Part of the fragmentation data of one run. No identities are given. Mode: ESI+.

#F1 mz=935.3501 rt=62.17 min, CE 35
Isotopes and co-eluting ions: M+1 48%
271.086 348
313.028 25
363.343 23
399.393 26
433.138 54
501.261 21
519.230 1000
542.923 22
576.569 22
618.434 30
651.173 22
669.449 89
687.336 133
773.250 57
868.173 27
890.665 35
897.084 25
899.348 57
917.223 88

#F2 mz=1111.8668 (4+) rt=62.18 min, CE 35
591.540 36
634.504 21
639.528 53
648.542 214
673.347 28
696.047 53
705.002 383
737.355 21
859.613 45
1012.800 205
1013.760 21
1182.657 26
1295.633 27
1363.930 144
1408.807 72
1409.737 40
1486.639 21
1517.956 32
1518.572 1000
1519.404 236
1574.986 86
1575.820 27

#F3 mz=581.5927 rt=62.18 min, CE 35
286.966 325
295.178 155
329.165 130
345.331 146
365.298 125
373.248 440
377.384 214
405.321 1000
417.013 727
418.320 161
437.729 202
447.220 160
495.190 132
500.343 180
515.692 164
519.498 153
521.379 142
523.552 255
528.185 188
537.342 776
538.200 137
545.598 150
547.484 248
551.394 170
557.697 271
563.162 488
564.090 325
573.002 160

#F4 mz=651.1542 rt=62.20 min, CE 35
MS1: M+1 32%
271.045 1000
433.170 56
475.102 30
519.034 624
565.119 40

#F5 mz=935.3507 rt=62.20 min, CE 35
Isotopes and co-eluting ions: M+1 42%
271.154 509
313.138 34
366.868 33
390.959 21
433.005 54
475.227 64
501.164 21
507.167 21
519.175 1000
611.565 33
629.327 29
669.250 72
687.241 119
773.394 131
837.135 24
899.134 20
913.528 22
917.209 180

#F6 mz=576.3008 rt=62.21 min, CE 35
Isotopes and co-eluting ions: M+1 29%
176.990 40
203.060 1000
217.197 40
219.260 43
221.121 133
283.269 64
320.773 539
328.926 121
339.050 145
356.219 150
369.676 148
379.066 89
380.977 39
395.114 778
400.177 109
464.097 54
483.440 74
485.020 91
494.876 306
504.301 42
510.031 38
519.352 38
539.863 58
540.626 91
548.892 39
557.446 87
558.460 275
559.247 83

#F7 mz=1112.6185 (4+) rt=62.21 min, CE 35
535.447 29
583.065 53
591.467 49
592.295 40
639.674 56
648.573 237
696.151 53
704.840 334
705.571 224
736.906 33
859.456 75
1012.552 119
1013.184 262
1050.409 77
1051.018 64
1182.640 31
1295.506 26
1364.102 189
1364.926 39
1408.618 90
1409.750 112
1413.685 27
1414.438 24
1518.012 42
1518.625 1000
1519.403 678
1574.705 62
1575.438 41

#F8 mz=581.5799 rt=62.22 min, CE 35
271.212 99
287.055 139
295.011 89
314.230 77
319.176 111
373.268 324
374.311 78
399.091 105
402.104 87
405.389 1000
406.256 147
417.093 510
418.175 222
430.325 64
435.275 119
449.045 234
509.100 121
518.126 63
519.434 67
523.426 117
527.984 227
537.270 521
538.786 72
545.390 119
563.142 338
563.846 84
564.568 67
577.061 108

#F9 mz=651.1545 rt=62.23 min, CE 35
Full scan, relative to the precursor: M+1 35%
271.073 1000
433.108 51
475.086 29
519.171 609
565.077 58

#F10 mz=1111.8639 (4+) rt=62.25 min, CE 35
484.818 100
511.795 37
535.369 48
577.968 38
634.548 71
640.114 54
648.592 46
695.947 170
704.861 311
705.748 44
803.399 59
810.027 46
859.491 191
988.414 47
1012.696 64
1013.926 36
1026.714 30
1067.691 104
1069.484 35
1070.406 32
1091.109 37
1295.447 32
1363.865 268
1408.827 141
1413.392 34
1518.515 1000
1549.856 32
1574.804 60

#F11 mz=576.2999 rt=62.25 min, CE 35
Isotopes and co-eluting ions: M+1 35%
175.037 63
203.218 1000
228.925 52
237.251 36
246.112 53
269.130 53
284.163 41
302.775 81
309.021 49
311.173 34
320.747 334
338.914 363
358.803 36
395.073 761
399.946 39
418.004 34
463.105 43
494.791 287
499.115 38
502.355 30
505.051 69
512.148 71
538.400 42
540.469 90
541.310 84
557.247 83
558.397 334
567.060 30

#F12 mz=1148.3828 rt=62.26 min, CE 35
344.823 74
483.402 69
686.645 91
698.408 69
713.834 74
761.255 86
770.288 617
827.073 91
848.695 157
868.179 178
869.387 79
876.456 521
877.246 56
904.756 100
905.390 68
912.120 81
913.845 93
926.045 389
938.180 107
952.403 59
961.639 1000
994.787 111
1017.549 86
1037.941 58
1043.416 53
1071.730 55
1093.737 57
1121.793 111

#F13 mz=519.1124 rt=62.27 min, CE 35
271.104 1000
433.067 211
475.107 45
501.047 33

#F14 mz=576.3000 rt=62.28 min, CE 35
174.957 29
176.923 52
203.119 1000
205.236 55
221.269 99
230.965 28
236.740 36
257.064 32
294.067 28
299.147 37
302.788 65
320.684 387
338.906 164
347.358 54
356.330 89
394.417 50
395.195 330
491.204 33
494.676 321
495.422 60
501.421 40
502.195 47
511.263 35
532.074 50
540.519 35
558.193 161
559.039 44
566.571 29

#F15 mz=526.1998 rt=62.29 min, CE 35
208.869 95
259.081 128
271.253 295
278.220 96
296.125 107
297.999 103
339.040 169
353.982 320
363.971 233
374.400 147
379.309 1000
394.113 359
397.426 352
400.245 145
401.109 152
439.047 157
444.976 130
460.752 300
466.231 180
471.483 151
472.333 96
479.208 176
480.345 385
481.690 96
484.994 152
494.810 260
507.034 234
508.390 998

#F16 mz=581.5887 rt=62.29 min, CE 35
271.268 33
287.003 141
321.177 82
334.110 37
365.134 45
369.207 48
373.119 168
375.284 107
405.240 1000
406.363 53
417.198 293
439.256 36
447.766 84
493.262 32
495.481 48
499.985 70
501.110 86
512.803 60
521.231 101
535.966 72
537.151 102
538.258 64
544.881 105
546.402 42
549.180 47
563.191 397
564.490 41
567.090 41

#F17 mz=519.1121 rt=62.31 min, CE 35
271.035 1000
433.057 234
475.107 36
501.134 38

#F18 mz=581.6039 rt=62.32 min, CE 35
239.174 151
271.065 91
287.075 253
315.144 78
373.177 456
382.322 82
391.229 133
405.297 1000
406.261 125
409.056 81
417.131 479
418.276 175
420.289 79
449.278 259
475.412 175
495.036 174
507.155 98
519.146 249
523.228 203
535.586 123
537.179 310
538.355 167
545.149 95
553.221 113
563.282 520
564.346 101
565.777 114
572.987 173

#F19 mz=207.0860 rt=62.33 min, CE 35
69.008 42
82.917 26
88.994 203
101.043 29
111.031 90
118.964 33
123.051 31
128.964 292
133.070 562
137.004 36
145.084 346
146.953 243
149.131 35
151.049 1000
160.956 66
163.082 36
165.097 97
175.127 28
176.048 160
177.092 58
179.068 61
189.017 989
191.048 65
192.051 35
192.956 24

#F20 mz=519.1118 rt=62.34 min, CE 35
271.078 1000
433.076 226
475.036 37
501.193 24

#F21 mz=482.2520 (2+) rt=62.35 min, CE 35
262.221 57
301.101 24
342.842 24
347.255 40
372.923 30
392.425 24
397.118 44
401.242 1000
402.206 30
436.449 20
446.333 21
464.399 236
465.459 46
472.920 22
473.572 40
541.303 155
692.783 38
801.421 294

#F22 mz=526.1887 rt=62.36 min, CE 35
236.835 135
285.865 82
293.360 76
295.070 232
328.291 93
353.248 76
367.121 169
380.281 220
394.279 82
396.421 197
397.267 104
411.973 93
425.787 113
430.084 160
434.482 99
435.192 93
444.411 99
445.098 110
480.242 282
482.262 481
482.950 73
490.306 88
491.309 99
500.378 288
507.656 359
508.412 1000
509.281 142
517.479 412

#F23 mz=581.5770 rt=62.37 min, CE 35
246.294 107
259.327 81
269.339 111
287.063 258
295.043 119
329.341 78
333.203 100
347.385 69
373.227 484
394.380 102
405.346 1000
406.110 75
417.347 371
446.973 110
455.367 76
466.478 65
481.352 94
493.265 79
497.379 103
500.146 111
505.068 87
519.270 80
521.311 118
535.272 69
537.343 290
545.109 70
549.574 66
563.159 446

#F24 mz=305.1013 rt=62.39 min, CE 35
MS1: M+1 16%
203.088 1000

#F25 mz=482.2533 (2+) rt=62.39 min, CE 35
261.226 29
262.214 105
289.010 25
301.278 24
335.296 57
369.767 28
378.412 29
392.339 109
401.187 1000
401.899 35
402.557 50
403.745 40
405.885 35
422.435 78
423.504 65
424.346 32
443.023 39
447.187 34
455.364 30
463.980 234
465.312 58
467.359 67
541.233 107
550.334 40
646.504 28
679.536 44
763.441 25
801.353 526

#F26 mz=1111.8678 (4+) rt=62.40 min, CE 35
592.082 93
634.510 22
639.215 28
648.451 262
649.489 25
695.804 62
696.716 24
704.861 292
705.552 112
737.088 24
821.380 97
859.384 52
950.372 168
983.486 69
1013.010 235
1013.962 29
1050.580 52
1187.900 37
1363.933 134
1364.715 93
1408.582 69
1409.653 53
1414.120 34
1518.639 1000
1519.350 403
1519.975 53
1551.306 25
1575.399 70

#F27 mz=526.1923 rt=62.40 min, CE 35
187.155 229
242.975 302
259.235 230
272.120 171
273.121 366
278.327 213
300.311 236
307.167 193
345.743 412
377.294 149
388.157 135
395.939 435
409.305 325
436.382 128
438.389 128
444.332 433
448.347 522
463.249 335
465.555 352
467.063 202
472.256 212
482.119 193
490.370 365
494.302 488
505.187 172
507.467 243
508.404 1000
509.434 305

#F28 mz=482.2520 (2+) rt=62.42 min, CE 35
225.468 27
252.423 21
357.974 23
401.170 1000
415.332 26
422.044 21
424.238 23
453.300 28
455.203 21
464.504 150
465.471 24
473.403 68
801.332 339

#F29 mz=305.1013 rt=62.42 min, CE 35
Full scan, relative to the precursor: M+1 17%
203.004 1000

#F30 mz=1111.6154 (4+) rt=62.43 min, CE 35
535.154 40
591.815 33
592.451 37
639.562 75
648.182 165
648.973 58
675.363 55
695.959 48
705.050 516
705.924 30
810.050 35
821.401 306
859.436 102
950.353 418
983.300 121
1012.425 44
1013.105 232
1051.148 32
1295.537 31
1364.001 256
1364.970 31
1408.679 80
1410.115 31
1518.144 187
1518.762 1000
1519.437 654
1575.410 78
1576.185 36

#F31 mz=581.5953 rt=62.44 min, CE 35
271.101 202
272.217 159
279.112 104
287.171 278
315.325 185
331.052 181
342.112 157
343.189 121
353.374 137
373.351 216
399.359 167
404.942 741
417.171 1000
449.164 398
461.351 209
475.145 161
493.020 181
500.308 172
503.423 110
504.826 102
522.186 163
524.894 131
537.317 891
544.862 98
563.267 902
564.245 99
566.219 124
567.367 106

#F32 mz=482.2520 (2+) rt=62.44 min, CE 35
262.190 55
335.368 21
392.306 37
401.256 1000
402.159 21
446.471 27
464.409 92
465.193 30
473.225 55
541.254 86
801.349 300
802.473 35

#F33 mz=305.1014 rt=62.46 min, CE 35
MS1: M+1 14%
203.121 1000

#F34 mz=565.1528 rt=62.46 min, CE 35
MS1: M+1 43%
193.014 48
271.049 1000
385.113 74
403.132 42
433.108 446
483.357 26
533.246 147
547.200 30

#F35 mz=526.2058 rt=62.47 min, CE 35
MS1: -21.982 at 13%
152.082 423
221.225 296
228.926 210
251.191 228
253.001 228
303.259 275
332.306 240
338.738 273
354.782 423
383.243 154
391.388 154
405.289 229
432.445 274
437.429 303
443.844 1000
458.892 219
462.004 164
464.179 266
469.440 274
477.242 258
482.474 331
484.762 201
490.096 387
507.353 696
508.346 616
509.420 372
510.881 257
516.769 154

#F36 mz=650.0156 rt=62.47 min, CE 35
254.191 96
271.165 360
289.142 125
343.120 91
367.278 99
390.012 117
418.204 93
432.956 202
475.293 205
491.366 120
508.990 94
514.008 104
517.283 280
547.334 172
558.548 120
570.435 227
575.186 118
587.058 89
589.413 107
591.481 164
592.613 116
613.130 389
614.169 108
617.289 775
629.238 94
631.286 1000
632.422 231
633.696 226

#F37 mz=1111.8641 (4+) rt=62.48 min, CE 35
591.775 51
639.182 28
639.927 38
643.013 21
648.408 185
675.447 56
696.380 48
701.513 22
705.017 295
803.365 26
821.365 576
859.752 40
875.369 27
932.527 28
950.429 664
983.378 276
1012.830 144
1013.488 82
1050.808 35
1223.719 22
1295.676 20
1364.033 87
1408.619 77
1409.758 46
1518.230 203
1519.196 1000
1575.174 54
1575.925 44

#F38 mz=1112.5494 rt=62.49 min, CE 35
583.102 27
591.966 74
634.572 21
639.420 28
643.400 27
648.409 233
649.298 48
675.305 98
696.298 42
701.472 24
705.049 378
753.623 22
794.038 21
812.616 26
821.380 891
859.647 68
863.461 56
875.469 67
932.394 73
933.357 39
950.359 1000
983.293 418
1013.042 296
1037.382 42
1050.251 30
1069.525 23

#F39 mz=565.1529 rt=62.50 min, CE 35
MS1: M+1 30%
193.119 24
271.028 1000
385.196 71
403.098 57
433.002 416
483.793 21
533.221 117

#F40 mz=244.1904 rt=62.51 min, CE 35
226.111 1000

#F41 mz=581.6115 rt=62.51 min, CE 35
176.955 74
287.152 296
335.224 77
337.260 166
369.084 102
372.430 76
373.134 299
383.243 200
389.131 90
405.268 119
417.183 1000
423.377 82
435.217 103
449.331 173
462.712 184
463.331 96
486.186 140
493.141 208
515.135 127
521.042 268
522.287 192
537.250 465
538.006 238
550.662 115
553.138 80
563.263 369
564.174 283
567.337 152

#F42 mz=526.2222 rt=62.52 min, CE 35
199.041 129
222.920 166
237.001 141
250.975 254
261.883 164
293.078 192
311.311 346
338.719 404
364.152 121
365.400 208
366.387 252
380.126 173
387.891 121
391.381 261
392.161 183
393.925 500
425.510 190
437.809 121
453.679 1000
466.679 129
467.940 418
490.077 562
494.180 325
498.168 147
501.007 192
503.911 377
507.959 901
508.799 835

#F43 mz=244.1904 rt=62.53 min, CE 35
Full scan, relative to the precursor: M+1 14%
226.118 1000

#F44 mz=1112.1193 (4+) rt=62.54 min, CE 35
526.940 28
535.371 28
648.146 185
675.440 25
691.016 25
695.990 46
704.785 243
705.396 45
821.321 229
859.404 98
863.224 24
950.438 360
983.190 104
1012.498 247
1013.190 33
1050.314 51
1094.596 30
1182.740 22
1187.308 24
1295.821 33
1363.561 122
1364.305 32
1408.860 93
1409.769 28
1518.513 1000
1519.295 46
1575.227 54

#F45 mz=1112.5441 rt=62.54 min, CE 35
591.986 38
643.347 26
648.448 88
675.502 88
695.994 36
701.566 26
705.008 221
706.037 21
803.397 25
810.159 23
821.377 883
859.611 32
863.279 47
875.443 53
929.470 20
932.484 119
950.432 1000
983.314 507
1012.661 123
1013.296 73
1037.494 70
1050.410 22

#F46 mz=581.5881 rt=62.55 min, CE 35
279.252 191
283.306 198
286.942 167
307.183 99
315.119 89
369.300 136
372.805 375
379.235 89
417.063 844
418.916 160
434.698 89
449.022 362
481.253 124
491.327 94
519.343 114
521.560 124
522.244 97
523.466 245
535.261 243
537.229 267
538.292 251
545.499 97
546.196 109
549.221 148
551.153 87
553.235 211
563.475 1000
564.512 241

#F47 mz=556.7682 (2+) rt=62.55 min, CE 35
293.104 52
350.610 59
385.244 47
394.208 51
397.338 52
466.570 122
474.676 86
475.754 1000
476.512 60
478.195 49
479.323 45
492.215 91
494.600 48
496.572 148
497.641 67
499.313 64
500.519 58
512.235 45
513.048 79
520.845 61
534.274 47
538.654 383
539.407 88
548.843 83
644.635 46
718.227 75
787.550 92
950.477 128

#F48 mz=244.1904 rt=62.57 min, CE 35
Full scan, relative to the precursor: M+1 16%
226.143 1000

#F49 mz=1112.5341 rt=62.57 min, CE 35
591.811 27
639.492 24
648.225 83
648.880 24
675.483 93
695.857 21
701.616 20
705.046 192
821.303 750
859.666 42
863.233 34
875.442 47
932.304 101
950.305 1000
983.362 406
1013.018 136
1037.518 42

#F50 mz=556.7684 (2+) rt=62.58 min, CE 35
197.085 44
282.350 53
307.352 44
325.078 50
350.664 95
384.667 52
394.654 51
411.255 107
435.061 79
436.303 54
448.163 62
455.284 54
466.988 151
475.692 1000
476.621 47
483.193 69
496.283 88
512.668 47
513.466 67
521.325 78
537.932 69
538.860 382
539.534 65
643.703 44
691.952 61
854.720 52
948.316 55
950.188 53

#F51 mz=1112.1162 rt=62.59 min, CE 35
517.079 98
591.849 143
625.554 43
639.709 118
648.393 310
672.883 53
675.415 161
682.870 40
691.184 58
696.046 216
696.807 55
704.466 189
705.068 695
753.526 50
821.328 709
856.331 68
859.412 97
860.072 46
932.395 60
950.294 1000
983.328 364
988.826 87
1012.602 488
1037.446 58
1050.545 128
1069.669 102
1088.215 67
1094.163 71

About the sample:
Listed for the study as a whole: Petroselinum crispum, blank sample
Instrument: LTQ-FT (Thermo Fisher Scientific)
Sample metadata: treatment: greenhouse grown; organism: Petroselinum crispum; cultivar: Paramount; tissue: shoot
Project: LC-MS analysis of parsley
Accession: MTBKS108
